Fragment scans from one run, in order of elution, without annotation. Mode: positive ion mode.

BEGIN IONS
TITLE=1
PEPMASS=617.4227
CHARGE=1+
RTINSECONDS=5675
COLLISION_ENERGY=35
221.0878 5
223.1745 2
233.0880 4
235.1834 4
267.0936 2
272.9807 2
275.2338 3
279.2717 4
291.0797 3
319.2118 2
377.3055 9
391.4680 3
427.3370 2
431.4056 15
479.3156 2
480.6934 3
489.3987 4
507.6068 4
515.5493 3
523.7917 2
525.4431 3
557.4740 3
559.5438 6
571.2959 5
575.4730 3
581.4333 12
599.4094 100
END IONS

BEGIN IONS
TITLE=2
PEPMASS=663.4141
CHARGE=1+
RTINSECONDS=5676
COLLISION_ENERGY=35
267.2017 5
269.2814 3
305.2097 3
307.2372 7
309.2964 8
323.1274 2
341.3233 4
342.3890 3
411.3766 5
413.3887 3
416.4763 2
433.1740 3
483.4225 2
496.5343 2
499.5043 2
501.3524 30
502.4592 7
519.3716 4
529.5322 31
530.5289 11
532.3364 3
551.3425 36
552.3840 28
572.5768 2
585.5484 3
591.7192 3
597.5135 2
607.3593 100
608.4829 43
609.5070 10
610.4337 3
627.4516 12
628.6114 8
645.4424 54
646.4330 32
647.1622 3
END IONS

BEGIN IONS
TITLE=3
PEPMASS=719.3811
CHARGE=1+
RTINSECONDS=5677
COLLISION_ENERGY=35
405.3430 2
469.2557 28
486.4723 3
507.2645 100
510.4172 4
521.3967 2
547.6926 2
584.0432 7
618.6841 3
621.1826 2
625.2341 3
626.4012 4
634.4759 4
637.0399 2
661.4525 4
662.4155 2
682.4567 3
699.8516 8
700.6154 23
701.4942 9
END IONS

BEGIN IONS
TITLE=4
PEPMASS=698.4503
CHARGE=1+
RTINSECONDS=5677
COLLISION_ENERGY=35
307.2971 3
409.4784 2
483.4752 6
501.5248 100
609.5217 3
627.5248 3
645.4738 53
663.4212 11
END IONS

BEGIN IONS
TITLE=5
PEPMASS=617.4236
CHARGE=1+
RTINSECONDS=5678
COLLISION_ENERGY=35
209.0660 5
221.1863 7
233.0540 3
234.1744 2
261.1956 3
267.2075 3
277.1704 3
289.2724 2
298.7478 2
311.0120 3
363.2549 3
377.1254 4
379.4373 4
387.4255 2
389.4418 2
391.4261 4
413.4834 3
431.4199 18
447.2984 2
499.3483 2
525.5505 5
559.6006 4
581.5044 10
586.3936 2
599.3760 100
END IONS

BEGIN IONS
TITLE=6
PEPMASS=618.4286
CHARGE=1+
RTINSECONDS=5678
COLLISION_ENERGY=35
179.1220 3
195.0927 7
207.1118 5
235.0955 3
258.1883 4
263.1968 4
269.2692 4
272.9447 6
279.1861 7
299.2170 14
322.1129 7
337.3845 3
359.3834 7
360.4188 3
363.1588 4
364.3857 9
372.2917 4
373.3236 6
377.1982 5
389.3817 3
414.3582 3
431.4307 9
432.5126 10
449.4927 4
475.2775 6
550.1214 3
564.4922 5
569.6072 3
575.5517 5
577.0959 3
581.8345 9
582.4804 40
586.4124 4
599.4991 58
600.4096 100
601.3770 4
END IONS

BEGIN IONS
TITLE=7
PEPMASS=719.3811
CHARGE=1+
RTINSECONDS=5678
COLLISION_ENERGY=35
424.4959 5
460.3163 4
470.0314 11
471.3454 11
491.2482 31
507.3447 10
508.3846 43
509.2854 7
511.6109 3
527.4906 3
529.5432 3
536.7183 3
647.4545 4
653.4479 2
657.2433 3
658.3303 3
663.7078 4
677.7156 4
684.8146 3
687.5586 5
700.1365 7
702.4239 4
703.5170 100
END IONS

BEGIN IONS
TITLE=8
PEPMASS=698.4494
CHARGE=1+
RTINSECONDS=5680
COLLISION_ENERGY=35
307.3215 4
409.4795 2
483.5316 8
501.4109 100
519.4811 3
627.5569 2
645.4914 53
663.3702 13
END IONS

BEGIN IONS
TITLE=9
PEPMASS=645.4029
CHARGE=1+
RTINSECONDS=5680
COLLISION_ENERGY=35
195.1334 6
209.1391 4
211.1767 5
213.0810 6
221.2465 5
267.2501 9
269.2275 23
273.2693 6
277.3035 4
287.2602 5
297.2982 4
305.3243 7
307.3797 7
313.2689 5
323.3613 13
339.3497 7
341.3256 32
343.3212 5
359.3219 16
377.2967 8
395.3475 18
397.3350 4
413.4364 6
415.4123 28
433.2373 38
501.5294 12
517.4919 6
541.4739 4
555.5984 5
567.4057 4
571.4465 8
585.4588 6
591.5549 12
597.5490 6
609.4543 54
627.5078 100
END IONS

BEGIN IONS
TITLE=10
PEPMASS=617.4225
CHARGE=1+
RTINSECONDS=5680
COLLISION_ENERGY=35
181.1261 2
207.1827 3
208.9673 2
221.2279 5
223.2368 2
225.1860 4
235.0992 2
261.2881 4
327.2025 3
365.2993 4
377.3132 6
391.2884 2
399.1841 2
431.3878 16
499.4156 4
559.6379 8
571.1357 2
581.6694 7
599.4261 100
END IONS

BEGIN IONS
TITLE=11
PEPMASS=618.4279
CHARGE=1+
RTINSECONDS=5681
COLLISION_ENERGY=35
191.0782 6
195.1312 5
207.1991 4
209.0004 6
221.2450 14
225.2614 9
233.2899 5
275.2109 7
304.9666 4
307.3163 5
334.3251 6
347.1932 4
365.4180 7
383.3007 4
391.2577 3
393.2248 5
414.4028 8
417.3853 4
426.4551 5
431.4028 11
432.4427 6
436.7786 5
476.2272 9
498.4840 5
504.6110 7
526.4935 5
544.4399 5
557.6766 4
559.6285 6
560.4377 6
567.4278 5
574.4395 4
581.5818 4
582.6080 48
599.4083 50
600.5380 100
END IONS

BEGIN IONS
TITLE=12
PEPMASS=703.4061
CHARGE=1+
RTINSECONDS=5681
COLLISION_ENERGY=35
453.2843 26
454.3391 5
491.3545 100
492.4604 22
686.5673 4
END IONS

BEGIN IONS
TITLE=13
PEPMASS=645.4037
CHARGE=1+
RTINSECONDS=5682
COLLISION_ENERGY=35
195.1551 4
213.1636 5
225.1765 5
227.1434 5
249.2273 6
263.1873 6
267.1942 9
269.1891 26
273.3327 5
287.2553 6
305.2611 7
307.3600 6
317.3406 5
323.3082 14
325.2978 5
339.3153 9
341.2995 30
343.2844 5
359.2614 16
361.3502 4
377.3205 7
395.3056 17
397.3152 7
399.3091 5
415.3289 22
433.3502 40
499.4919 4
501.5146 8
553.5533 4
555.4586 4
571.3691 8
585.5054 7
591.4979 11
597.5132 5
609.5150 62
627.4474 100
END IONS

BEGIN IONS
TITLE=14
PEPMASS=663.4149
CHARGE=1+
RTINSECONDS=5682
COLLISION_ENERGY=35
255.1897 2
267.2103 7
269.2575 9
307.3422 7
341.3023 3
359.3947 2
395.2534 4
399.2920 3
413.2466 6
415.3485 2
433.3525 8
445.5037 2
451.3588 2
483.5145 3
495.4008 9
499.2238 3
501.4919 35
519.4127 7
529.5221 50
551.3806 50
571.4183 2
591.3881 3
607.4493 100
609.5857 15
615.3561 2
617.7236 3
627.5836 24
645.3896 79
END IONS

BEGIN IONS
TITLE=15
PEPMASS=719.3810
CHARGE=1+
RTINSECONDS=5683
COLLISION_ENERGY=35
458.2834 3
469.3430 27
470.2393 10
507.2470 100
508.2529 13
550.9174 2
582.6230 2
603.5363 3
630.4406 2
674.8738 2
687.0991 2
701.7464 12
702.6961 2
END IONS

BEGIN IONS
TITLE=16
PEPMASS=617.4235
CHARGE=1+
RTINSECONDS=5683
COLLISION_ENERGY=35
185.2164 6
195.1215 4
221.1598 8
225.1650 7
248.2110 5
261.1309 6
263.2481 4
282.1130 4
284.2168 6
287.3003 6
299.3617 5
332.3820 5
364.3701 5
365.3020 6
376.4491 7
377.4073 4
390.0818 7
392.4637 5
399.3700 7
414.4366 5
431.3556 25
432.4675 12
445.2979 8
447.7108 6
459.1560 4
476.4190 5
490.8157 4
505.5822 4
542.5403 10
560.6099 11
563.3403 4
577.1137 4
581.5727 12
582.5212 32
599.7028 88
600.4587 100
END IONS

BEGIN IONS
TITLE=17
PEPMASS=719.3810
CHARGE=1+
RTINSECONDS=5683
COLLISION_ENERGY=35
252.0921 5
271.0526 5
343.9165 4
373.2153 4
391.3289 2
415.4584 4
424.3448 3
425.2127 3
431.2200 3
469.2772 3
470.2751 8
471.3853 11
491.5372 25
500.3229 3
501.4026 4
502.4185 3
507.2756 21
508.2665 56
509.2247 9
519.2364 3
531.2502 3
544.6540 3
602.2258 7
609.1341 2
611.5080 3
639.5380 4
659.7068 2
661.6558 5
684.9586 8
685.5829 3
701.6592 3
702.6477 16
703.5866 100
END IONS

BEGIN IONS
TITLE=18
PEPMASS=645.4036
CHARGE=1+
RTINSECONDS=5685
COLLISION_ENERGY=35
195.1432 9
213.1143 5
215.0914 5
223.1601 4
229.1918 5
249.1533 4
267.1716 5
269.2195 20
273.1991 6
285.2144 5
301.2420 6
305.2874 8
307.2842 8
317.2727 5
323.3535 11
325.3934 5
331.2147 5
339.3049 11
341.3027 30
357.2523 4
359.4011 18
361.2329 5
377.2746 7
395.3094 14
397.3984 7
415.3412 21
433.3977 38
501.3086 9
517.5437 5
541.4510 5
553.4465 5
571.5268 6
573.5256 5
591.5140 10
609.5078 57
627.4309 100
END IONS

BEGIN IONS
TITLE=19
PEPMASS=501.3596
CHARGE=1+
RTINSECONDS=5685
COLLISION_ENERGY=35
149.0921 11
157.1250 4
159.0726 15
169.0687 5
173.0501 7
177.0698 6
187.2129 6
195.1379 30
197.1984 4
199.1460 5
209.1629 4
211.1392 4
213.1422 7
215.1470 14
225.2368 4
233.1862 6
237.2658 4
251.2913 7
253.1789 5
269.2605 13
289.2654 8
307.3005 5
311.2877 7
315.3470 4
325.3459 4
329.3654 4
389.3795 5
391.4607 37
403.4451 8
409.4698 100
417.4371 5
427.4641 23
445.4838 17
447.4986 5
465.4306 9
483.4683 97
END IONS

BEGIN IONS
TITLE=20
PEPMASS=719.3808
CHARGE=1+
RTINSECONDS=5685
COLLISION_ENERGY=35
469.2804 31
507.3203 100
508.3499 26
572.4019 3
619.5054 2
701.5139 9
END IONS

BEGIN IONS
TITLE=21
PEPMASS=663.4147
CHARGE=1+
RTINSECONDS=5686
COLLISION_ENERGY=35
251.0800 2
267.2831 4
269.2107 4
307.3063 6
309.3218 5
339.2534 4
341.2918 5
359.3008 2
377.4423 3
433.4329 5
451.3157 3
475.4727 3
495.4476 7
499.2172 4
501.5228 32
519.4893 9
528.9562 3
529.6081 26
543.4432 6
551.3350 38
607.4597 100
609.4227 12
618.8323 2
627.5352 22
645.4529 72
END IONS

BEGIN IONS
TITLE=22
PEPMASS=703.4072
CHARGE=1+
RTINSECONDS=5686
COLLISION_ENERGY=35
453.3143 27
491.3535 100
END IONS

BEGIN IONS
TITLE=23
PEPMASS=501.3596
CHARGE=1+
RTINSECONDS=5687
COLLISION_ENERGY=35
149.0388 14
159.0415 19
171.1040 6
173.1603 8
177.0990 7
183.1429 3
185.0711 5
187.1703 5
195.1161 24
213.1403 9
215.1487 15
233.2133 9
243.2180 3
251.2506 8
253.2246 4
269.2345 12
271.2167 6
279.3067 4
287.3488 4
289.2302 8
305.3248 4
311.1348 4
315.3354 4
329.3984 5
335.2632 5
373.3127 4
381.3241 4
389.4352 5
391.4420 34
399.4921 3
403.3236 9
409.4360 100
427.3543 29
445.4591 15
465.4602 12
483.4944 86
END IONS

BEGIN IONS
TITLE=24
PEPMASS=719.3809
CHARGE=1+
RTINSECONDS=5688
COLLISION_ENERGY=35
469.3159 35
470.1759 2
507.2587 100
508.3596 25
537.2355 4
546.6685 3
607.8854 3
662.7564 2
684.6048 3
697.6866 2
701.3832 10
END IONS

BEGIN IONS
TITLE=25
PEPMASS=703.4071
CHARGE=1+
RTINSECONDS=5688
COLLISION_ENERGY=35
453.3627 27
491.3817 100
END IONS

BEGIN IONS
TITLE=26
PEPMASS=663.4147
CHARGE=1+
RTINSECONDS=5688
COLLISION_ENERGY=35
211.0472 2
267.2798 5
269.1678 3
307.1571 4
309.2509 6
359.3225 3
411.2678 4
413.3926 6
415.2935 4
433.2756 3
495.3464 5
501.5658 22
517.5332 3
529.4834 31
551.3603 38
607.4351 100
609.5339 10
627.4752 18
645.4424 60
END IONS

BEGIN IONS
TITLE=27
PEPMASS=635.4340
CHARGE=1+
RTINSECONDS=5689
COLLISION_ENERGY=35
205.2349 3
225.0085 3
271.0472 3
272.1640 3
299.2899 3
310.2435 4
327.2030 3
335.4084 13
359.3868 4
360.3909 3
387.2429 2
405.2442 2
407.6692 2
424.7592 4
435.2789 5
449.5359 4
462.4643 5
530.2510 4
545.7161 3
551.5733 3
573.5359 4
576.0076 2
581.4841 3
586.7693 3
588.5801 7
600.2617 5
606.5768 3
616.7592 24
617.3932 100
618.4482 79
END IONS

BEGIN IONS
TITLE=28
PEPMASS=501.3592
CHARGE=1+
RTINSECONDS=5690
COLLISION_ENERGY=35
144.9652 5
149.0728 20
157.1293 5
159.0538 24
169.0319 5
171.1078 5
173.0970 9
177.1254 7
183.1349 8
185.0537 5
187.0467 7
195.1428 31
213.1531 10
215.0782 19
225.2763 5
233.1129 9
251.1823 5
253.1905 6
269.2475 12
271.2421 5
289.3125 11
293.3486 6
297.3146 7
299.3096 5
311.2708 10
389.3996 6
391.4550 36
403.2520 8
409.4698 100
417.3396 5
427.4551 22
445.3586 18
447.4214 9
457.5270 5
465.4667 17
483.4950 87
END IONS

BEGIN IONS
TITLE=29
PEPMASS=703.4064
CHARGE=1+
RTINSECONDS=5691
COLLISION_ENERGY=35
453.3312 28
491.3488 100
END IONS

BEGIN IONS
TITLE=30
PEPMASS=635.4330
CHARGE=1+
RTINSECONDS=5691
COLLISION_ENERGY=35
211.2508 3
224.0078 5
250.9765 3
309.6660 2
310.2897 3
316.3052 2
339.2194 2
346.2703 3
356.8203 4
362.9727 4
365.4089 3
378.4410 2
379.9795 3
389.2869 2
417.2094 4
448.3170 3
465.6684 2
471.3817 2
477.4280 3
491.3832 2
506.7936 4
512.4695 3
514.7397 2
522.4354 3
541.3791 4
547.3584 6
565.9561 2
573.6810 3
575.5118 2
584.6755 4
598.5306 3
599.4732 17
616.8575 26
617.4618 100
618.4324 41
END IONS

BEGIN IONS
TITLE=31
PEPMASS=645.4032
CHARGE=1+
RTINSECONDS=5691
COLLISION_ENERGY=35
213.1878 7
236.9958 7
241.0814 9
263.1984 8
269.2373 29
270.2864 8
273.2766 9
290.8308 6
305.2176 7
331.2917 8
335.3498 6
339.2698 15
341.2511 28
342.3075 22
358.8172 7
360.2928 6
395.3603 23
396.3706 7
397.4313 12
399.3576 11
415.3449 28
416.4281 12
417.3974 10
427.3563 8
433.3922 49
434.3967 22
501.5182 12
518.4743 11
536.5626 7
571.1625 11
572.4815 8
586.4728 7
609.5593 41
610.5486 44
627.5236 100
628.5339 95
END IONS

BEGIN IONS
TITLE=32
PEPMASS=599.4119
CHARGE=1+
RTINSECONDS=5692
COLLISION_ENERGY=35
181.0271 5
195.2336 5
197.0493 4
203.1972 5
209.2095 8
221.1157 35
247.1995 5
249.1606 6
259.1435 5
263.2973 4
273.0343 4
287.2324 8
291.3278 4
299.2733 12
315.3201 5
343.3497 5
351.3400 4
363.3990 5
365.4223 7
373.3365 6
375.2188 5
377.3855 9
389.3896 4
391.3607 22
405.3022 5
413.3595 5
419.4308 5
427.3844 4
431.3589 14
443.4067 8
507.4603 40
515.4650 7
541.4931 11
543.6163 8
563.3730 10
581.4610 100
END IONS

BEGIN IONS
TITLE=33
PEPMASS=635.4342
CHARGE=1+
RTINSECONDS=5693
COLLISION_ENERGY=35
184.0920 3
271.1849 3
286.0636 2
287.1506 2
301.0871 3
351.3490 5
378.3320 3
473.2377 5
491.1466 2
499.2971 3
534.8177 2
573.3835 3
579.4321 2
589.4274 2
598.2587 3
599.4222 12
617.2517 100
618.3322 25
END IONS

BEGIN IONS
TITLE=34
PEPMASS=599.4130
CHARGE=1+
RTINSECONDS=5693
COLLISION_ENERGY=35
181.0096 5
207.1767 7
209.0731 9
221.1166 47
223.1526 7
225.2695 7
233.2608 14
235.2380 7
249.1929 5
251.1075 5
259.2423 8
263.2388 6
277.2311 11
299.3374 10
329.1534 6
347.2212 7
365.3258 15
375.3126 9
377.3264 10
387.4464 11
391.4056 22
413.4078 22
419.3616 22
425.3070 8
429.3362 5
431.3435 31
441.1822 6
443.4916 12
506.9467 9
507.5683 32
515.5731 18
541.5798 12
543.3245 12
563.4776 14
580.9561 8
581.5674 100
END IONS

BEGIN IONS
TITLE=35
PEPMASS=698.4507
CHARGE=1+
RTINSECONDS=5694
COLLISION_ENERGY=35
236.8620 2
250.0717 3
264.1579 4
269.3275 5
271.9862 2
277.2530 3
280.0639 7
359.4261 3
360.3915 2
365.2156 3
409.4875 5
410.4459 2
429.3748 8
430.5216 4
484.0861 4
487.3431 3
501.5952 20
502.4827 100
503.4765 81
545.8248 3
563.8616 3
594.2104 4
600.4729 4
609.0918 3
641.5067 3
645.2259 4
646.5624 42
647.5328 43
650.4943 3
656.5859 4
664.9183 17
665.5220 9
671.9965 4
681.4592 14
682.2233 4
683.5141 7
END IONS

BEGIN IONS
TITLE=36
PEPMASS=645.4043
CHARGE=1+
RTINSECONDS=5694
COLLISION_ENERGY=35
195.2175 10
215.2539 9
251.1845 12
267.1932 18
268.1155 7
269.2539 25
270.1608 8
300.0072 12
305.2599 10
313.3815 8
323.3256 17
329.3366 8
339.2421 10
340.2811 8
341.4160 31
359.3113 28
395.2880 26
396.3836 9
413.2074 12
415.3496 33
416.4736 18
417.3890 10
433.2772 40
434.3253 24
501.5066 12
502.4757 12
553.8084 8
572.4230 13
586.5576 10
591.6710 17
592.5550 17
598.5093 11
609.4135 40
610.5084 100
627.5001 67
628.5673 95
END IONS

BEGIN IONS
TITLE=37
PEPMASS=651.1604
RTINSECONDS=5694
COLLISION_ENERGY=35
271.1523 100
403.2595 3
433.1845 5
475.1868 3
519.2424 65
565.0810 7
632.7162 2
END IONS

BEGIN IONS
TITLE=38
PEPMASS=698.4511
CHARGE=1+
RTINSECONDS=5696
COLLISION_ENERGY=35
307.2692 3
409.4451 2
483.4234 7
501.4790 100
519.3237 3
599.6274 2
645.4006 44
662.7337 3
663.3472 15
680.6141 2
END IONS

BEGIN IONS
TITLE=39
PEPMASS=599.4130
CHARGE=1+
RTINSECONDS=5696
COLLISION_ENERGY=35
181.0257 7
197.2165 6
209.0936 6
221.1671 51
223.2173 9
233.1906 11
247.2256 6
251.1260 10
261.2291 7
273.3378 7
277.1935 6
287.2289 8
289.2312 6
299.2914 10
301.2481 6
327.2136 6
343.3655 6
365.3963 10
373.3896 9
377.4614 7
387.3582 8
391.2679 31
419.3368 21
429.3314 9
431.4128 23
441.4601 8
443.4726 13
499.4509 7
507.4051 33
515.4051 18
525.4907 8
541.5694 13
543.4891 12
563.5220 15
580.9600 13
581.5685 100
END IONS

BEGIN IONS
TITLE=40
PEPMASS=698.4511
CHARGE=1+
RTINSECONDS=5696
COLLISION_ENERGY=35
225.2012 4
231.2526 5
242.1572 4
278.9109 4
289.9136 6
307.1926 5
361.8934 7
411.2921 4
414.7060 4
425.3634 4
455.6766 4
465.3995 4
501.4345 48
502.4279 100
503.5349 75
525.8644 7
542.6160 10
559.3693 6
586.4941 5
593.7591 4
600.5312 5
602.7702 4
610.3509 4
628.5150 4
629.5468 4
645.4158 10
646.5000 63
647.5317 50
655.1469 3
656.6943 4
664.2842 20
665.0449 21
668.2266 5
669.3060 6
681.7968 26
682.9211 16
END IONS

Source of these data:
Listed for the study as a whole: Petroselinum crispum, blank sample
Instrument: LTQ-FT (Thermo Fisher Scientific)
This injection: tissue: shoot; organism: Petroselinum crispum; treatment: cultivation shelf grown, 34S labeled; cultivar: Paramount
Study: LC-MS analysis of parsley
